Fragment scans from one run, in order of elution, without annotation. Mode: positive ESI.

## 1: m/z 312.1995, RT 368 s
masses <- c(159.070, 170.112, 175.060, 176.068, 188.071, 200.069, 212.107, 292.897, 296.342, 310.181)
heights <- c(305, 252, 1000, 348, 329, 324, 276, 291, 448, 452)

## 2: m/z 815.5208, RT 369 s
masses <- c(234.783, 361.860, 382.046, 492.832, 527.937, 555.953, 624.809, 706.901, 717.942, 815.510)
heights <- c(72, 69, 69, 82, 82, 80, 72, 67, 69, 1000)

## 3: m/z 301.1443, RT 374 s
masses <- c(182.965, 199.079, 227.178, 240.902, 241.139, 258.154, 263.149, 285.292, 299.223, 301.140)
heights <- c(56, 51, 60, 63, 53, 57, 51, 58, 53, 1000)

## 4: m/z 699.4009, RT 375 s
masses <- c(135.026, 187.055, 211.128, 315.104, 407.274, 408.270, 409.283, 409.311, 503.244, 699.393)
heights <- c(104, 98, 180, 330, 168, 129, 100, 133, 160, 1000)

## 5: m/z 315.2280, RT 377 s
masses <- c(172.074, 174.054, 175.062, 176.069, 188.068, 189.076, 296.329, 313.202, 313.359, 315.224)
heights <- c(41, 43, 165, 48, 71, 70, 68, 115, 153, 1000)

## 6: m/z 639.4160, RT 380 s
masses <- c(141.050, 171.068, 199.121, 301.142, 302.149, 353.259, 485.802, 513.284, 636.164, 636.355)
heights <- c(651, 635, 984, 1000, 825, 635, 682, 682, 698, 746)

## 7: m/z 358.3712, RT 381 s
masses <- c(106.090, 135.000, 217.856, 219.168, 228.139, 288.927, 301.134, 316.194, 325.772, 358.367)
heights <- c(76, 71, 72, 66, 72, 68, 105, 66, 82, 1000)

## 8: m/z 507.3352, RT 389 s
masses <- c(153.127, 171.060, 171.138, 189.150, 324.814, 339.280, 341.275, 374.115, 388.243, 507.328)
heights <- c(77, 41, 102, 45, 43, 40, 41, 40, 52, 1000)

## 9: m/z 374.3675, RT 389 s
masses <- c(118.087, 125.025, 207.046, 235.781, 283.256, 313.325, 316.910, 326.338, 327.347, 356.359)
heights <- c(379, 448, 414, 362, 500, 362, 388, 776, 1000, 362)

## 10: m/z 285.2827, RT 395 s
masses <- c(132.045, 146.060, 147.066, 175.062, 186.055, 188.070, 189.083, 200.073, 202.088, 214.120)
heights <- c(120, 164, 359, 1000, 803, 277, 164, 168, 124, 159)

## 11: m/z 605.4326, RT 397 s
masses <- c(134.084, 178.052, 301.144, 329.905, 376.980, 461.119, 468.929, 483.258, 603.817, 605.424)
heights <- c(87, 95, 95, 110, 89, 99, 89, 95, 101, 1000)

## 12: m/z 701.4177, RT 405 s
masses <- c(167.022, 239.158, 315.104, 333.111, 388.313, 409.291, 410.296, 503.242, 531.282, 555.344)
heights <- c(246, 338, 1000, 473, 250, 746, 469, 354, 319, 511)

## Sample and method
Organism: Pseudomonas
Mass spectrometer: maXis
Preparation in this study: Bacterial cultures extracted with ethyl acetate or methanol; LC-MS on a maXis qTOF.
Study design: Pseudomonas isolates from human cystic fibrosis lungs were cultured and extracted with ethyl acetate or methanol for metabolomics. Controls are solvent or medium blanks. The design compares extraction solvents across isolates.
Extract: methanol
Project: Pseudomonas Isolates HumanLung CF
Accession: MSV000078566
